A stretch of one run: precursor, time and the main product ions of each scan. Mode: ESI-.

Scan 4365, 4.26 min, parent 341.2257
59.016;100,
83.045;100,
100.067;100,
116.067;100,
127.044;100,
130.093;100,
195.149;100,
240.126;100,
243.183;100,
257.117;100

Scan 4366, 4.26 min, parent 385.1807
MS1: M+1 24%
59.013;13,
72.007;9,
83.047;4,
89.018;4,
100.040;13,
101.028;4,
103.055;4,
119.035;9,
147.047;13,
164.069;100

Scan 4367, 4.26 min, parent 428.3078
78.959;29,
89.024;33,
116.074;29,
129.040;33,
130.083;100,
164.076;67,
172.105;33,
311.177;33,
385.237;33,
410.245;33

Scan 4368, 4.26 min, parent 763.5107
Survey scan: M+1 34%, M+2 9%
59.015;3,
60.993;8,
116.071;7,
176.095;12,
177.098;3,
178.070;100,
233.148;3,
293.183;3,
294.175;3,
295.154;18

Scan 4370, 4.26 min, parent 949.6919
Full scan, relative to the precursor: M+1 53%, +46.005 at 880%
60.994;17,
130.086;20,
178.072;80,
247.168;80,
295.150;100,
364.262;40,
412.231;20,
481.321;20,
529.302;40,
598.409;20

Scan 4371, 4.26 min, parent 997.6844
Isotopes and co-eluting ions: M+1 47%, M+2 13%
176.097;21,
177.098;11,
178.074;100,
247.163;11,
293.180;7,
295.152;71,
412.231;18,
529.309;84,
646.375;26,
763.476;11

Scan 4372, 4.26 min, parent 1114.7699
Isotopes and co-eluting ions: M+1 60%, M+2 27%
178.074;35,
294.173;17,
295.154;35,
412.226;26,
527.322;17,
528.336;17,
529.299;100,
644.404;26,
646.382;64,
763.476;43

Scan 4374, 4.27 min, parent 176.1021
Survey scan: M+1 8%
59.015;100

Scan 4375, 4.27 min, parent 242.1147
59.014;100,
89.022;3,
130.091;3

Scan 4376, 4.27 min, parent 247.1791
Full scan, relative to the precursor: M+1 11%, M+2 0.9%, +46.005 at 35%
130.088;100

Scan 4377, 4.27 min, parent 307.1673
59.013;3,
130.088;100,
147.042;3

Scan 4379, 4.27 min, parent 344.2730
114.056;3,
130.085;100,
164.067;5,
227.137;5,
284.271;5

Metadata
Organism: Haliotis discus hannai
Mass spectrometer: ABI Sciex 5600 TripleTOF
Study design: Juvenile Pacific abalone were acclimated at 10 °C or 30 °C for 62 days, then exposed to acute 31 °C heat stress. Hepatopancreas metabolomes were compared before and after heat exposure to study metabolic adaptation to heat.
Method: negative ion mode, HILIC
Material: hepatopancreas
Acclimation: 30 °C for 62 days
Treatment: 31 °C acute heat for 3 hours
Sample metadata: chromatography: HILIC; Acquity UPLC BEH Amide (100 x 2.1mm, 1.7µm)
Title: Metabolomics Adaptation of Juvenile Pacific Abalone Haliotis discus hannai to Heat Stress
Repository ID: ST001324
